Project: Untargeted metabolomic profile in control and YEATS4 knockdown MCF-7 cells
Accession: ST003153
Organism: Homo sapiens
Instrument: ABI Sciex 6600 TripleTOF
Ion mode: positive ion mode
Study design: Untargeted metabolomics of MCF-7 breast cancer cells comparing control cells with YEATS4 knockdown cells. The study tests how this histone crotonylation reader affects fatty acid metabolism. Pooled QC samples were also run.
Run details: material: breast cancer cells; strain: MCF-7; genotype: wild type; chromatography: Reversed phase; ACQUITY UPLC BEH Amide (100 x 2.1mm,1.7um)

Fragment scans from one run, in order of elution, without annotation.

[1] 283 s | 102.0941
(41.041,24);
(42.039,6);
(42.903,6);
(43.019,18);
(44.989,5);
(46.998,6);
(48.990,5);
(50.077,5);
(51.029,5);
(51.994,5);
(52.913,5);
(54.982,6);
(55.958,5);
(56.948,5);
(57.894,6);
(58.067,100);
(59.077,12);
(59.966,5);
(61.012,5);
(66.897,5);
(68.056,5);
(70.908,5);
(71.904,6);
(72.046,6);
(74.012,12);
(74.938,6);
(75.070,5);
(76.038,5);
(76.972,5);
(80.881,5);
(81.044,5);
(82.934,5);
(83.903,5);
(85.068,5);
(85.883,5);
(102.096,6)

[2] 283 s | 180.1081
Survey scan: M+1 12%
(43.018,2);
(45.035,10);
(56.968,12);
(58.072,2);
(73.030,18);
(80.056,2);
(84.092,2);
(89.062,2);
(93.060,13);
(94.034,2);
(96.041,2);
(97.994,2);
(105.127,2);
(106.069,2);
(108.083,100);
(121.089,7);
(125.113,2);
(125.841,2);
(131.071,2);
(133.987,2);
(134.102,5);
(135.105,2);
(136.987,2);
(137.110,2);
(137.909,2);
(138.134,2);
(139.117,2);
(140.181,2);
(142.900,2);
(146.157,2);
(148.902,2);
(152.848,2);
(153.027,2);
(155.953,2);
(165.085,7);
(180.107,45)

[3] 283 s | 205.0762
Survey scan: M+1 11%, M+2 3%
(43.019,6);
(44.052,2);
(44.997,2);
(56.052,2);
(57.039,2);
(58.037,4);
(60.083,6);
(61.087,10);
(70.069,2);
(74.030,2);
(77.040,4);
(78.955,4);
(84.095,2);
(85.029,100);
(86.034,47);
(91.061,4);
(100.009,4);
(102.968,2);
(103.978,2);
(108.084,4);
(113.067,2);
(115.058,6);
(117.074,2);
(118.071,20);
(120.933,2);
(121.091,2);
(130.074,4);
(132.084,4);
(142.071,4);
(143.082,6);
(144.082,10);
(145.113,4);
(146.066,27);
(159.098,8);
(163.974,4);
(170.068,6)

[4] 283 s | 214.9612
(56.968,19);
(62.934,10);
(70.067,48);
(71.956,19);
(72.082,19);
(72.942,10);
(78.102,10);
(83.082,10);
(84.068,10);
(85.032,29);
(86.010,10);
(98.978,100);
(104.062,10);
(112.928,29);
(116.056,10);
(118.071,10);
(126.032,10);
(142.964,10);
(143.082,8);
(145.114,8);
(146.032,10);
(147.978,8);
(149.122,8);
(152.074,8);
(154.940,75);
(155.121,8);
(155.836,8);
(159.208,8);
(160.148,10);
(161.086,8);
(162.076,8);
(163.158,8);
(169.070,10);
(172.941,10);
(177.835,8);
(196.954,19)

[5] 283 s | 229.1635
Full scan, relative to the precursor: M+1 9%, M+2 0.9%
(44.051,1);
(58.066,11);
(59.074,2);
(60.081,23);
(68.051,2);
(70.067,96);
(81.997,2);
(86.103,1);
(96.083,3);
(98.064,4);
(110.079,2);
(111.078,1);
(114.060,9);
(116.073,7);
(124.080,6);
(126.093,2);
(142.091,100);
(170.090,3);
(229.162,56)

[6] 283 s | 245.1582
(44.051,7);
(56.967,3);
(58.066,23);
(59.075,7);
(60.082,54);
(67.984,10);
(70.068,100);
(71.952,3);
(72.082,10);
(73.064,3);
(80.054,7);
(83.003,3);
(84.048,3);
(86.102,3);
(95.066,3);
(96.084,3);
(98.061,7);
(100.078,41);
(101.013,3);
(102.012,7);
(102.971,26);
(111.075,3);
(112.082,3);
(114.056,27);
(116.070,17);
(124.084,7);
(132.072,10);
(136.077,7);
(140.075,17);
(142.095,33);
(146.921,7);
(158.082,17);
(170.086,7);
(190.026,7);
(215.146,7);
(229.164,43)

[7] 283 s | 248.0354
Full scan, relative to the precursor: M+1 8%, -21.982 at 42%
(60.081,21);
(60.894,21);
(61.054,21);
(65.988,21);
(68.066,21);
(70.075,25);
(72.957,25);
(73.088,25);
(81.997,100);
(83.004,25);
(98.978,75);
(100.029,25);
(104.042,25);
(109.994,25);
(118.954,50);
(120.092,25);
(127.115,25);
(136.067,25);
(140.070,25);
(142.004,75);
(146.921,25);
(152.035,25);
(158.029,25);
(165.087,21);
(165.973,25);
(167.812,21);
(167.979,21);
(174.061,25);
(178.055,21);
(188.013,25);
(198.963,25);
(202.076,25);
(203.058,25);
(230.163,25);
(239.292,25);
(245.165,50)

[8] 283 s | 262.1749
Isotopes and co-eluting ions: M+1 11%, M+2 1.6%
(45.037,1);
(55.055,2);
(57.035,5);
(59.052,1);
(60.081,6);
(72.080,1);
(73.066,3);
(83.051,3);
(84.082,1);
(85.030,100);
(101.059,8);
(103.041,10);
(136.080,1);
(142.036,2);
(144.107,8);
(156.076,1);
(159.080,2);
(203.100,2);
(216.118,3);
(262.176,3)

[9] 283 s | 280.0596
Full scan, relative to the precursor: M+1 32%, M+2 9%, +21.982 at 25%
(41.039,17);
(43.018,9);
(56.966,51);
(57.069,26);
(58.074,9);
(81.035,17);
(81.998,26);
(85.030,91);
(98.978,61);
(118.077,9);
(121.046,9);
(133.003,43);
(135.018,9);
(136.085,9);
(140.028,9);
(142.038,9);
(143.992,9);
(147.017,43);
(147.988,77);
(149.027,100);
(150.029,87);
(156.038,9);
(157.047,9);
(159.993,9);
(163.008,9);
(165.025,26);
(172.016,17);
(174.029,26);
(176.050,17);
(178.000,17);
(192.039,26);
(201.054,35);
(202.028,26);
(206.020,43);
(220.038,59);
(262.194,17)

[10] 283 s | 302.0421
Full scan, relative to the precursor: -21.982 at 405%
(56.048,20);
(56.965,20);
(60.078,17);
(60.956,17);
(72.084,20);
(81.997,20);
(90.949,40);
(98.983,20);
(133.004,40);
(140.976,20);
(147.015,60);
(147.993,80);
(149.027,20);
(149.197,20);
(150.033,20);
(151.009,40);
(154.940,20);
(172.957,40);
(174.023,40);
(176.041,40);
(183.002,20);
(184.032,20);
(192.037,20);
(198.981,20);
(202.022,60);
(206.018,80);
(220.038,100);
(226.117,20);
(238.013,20);
(242.019,20);
(243.993,20);
(256.187,20);
(260.965,40);
(277.777,20);
(280.108,20);
(293.707,20)

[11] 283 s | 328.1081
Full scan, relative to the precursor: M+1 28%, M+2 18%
(98.987,7);
(122.067,7);
(128.070,7);
(134.066,7);
(139.016,7);
(140.083,3);
(149.076,7);
(150.059,100);
(152.074,17);
(153.022,10);
(154.090,3);
(156.038,35);
(156.946,3);
(161.079,3);
(162.029,3);
(170.053,33);
(172.948,3);
(174.029,7);
(181.051,3);
(182.985,3);
(188.059,7);
(194.077,3);
(198.963,3);
(200.972,3);
(203.904,3);
(204.122,3);
(208.016,3);
(208.134,3);
(210.034,3);
(211.092,3);
(211.987,7);
(214.959,14);
(225.083,7);
(270.113,7);
(276.108,7);
(287.137,25)

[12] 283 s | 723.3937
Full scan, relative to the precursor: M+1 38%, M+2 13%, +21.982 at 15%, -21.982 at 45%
(134.063,6);
(150.059,6);
(152.071,6);
(156.041,13);
(176.071,6);
(188.862,6);
(214.957,6);
(271.834,6);
(276.110,6);
(287.137,13);
(319.041,6);
(355.714,6);
(395.772,6);
(403.024,6);
(446.800,6);
(475.669,6);
(498.106,5);
(502.895,5);
(504.289,5);
(504.942,5);
(505.246,5);
(507.516,5);
(514.158,5);
(515.370,5);
(515.705,5);
(516.295,5);
(516.723,5);
(542.112,6);
(558.158,6);
(598.358,13);
(600.422,6);
(651.745,6);
(663.183,6);
(674.763,6);
(682.521,6);
(723.400,100)
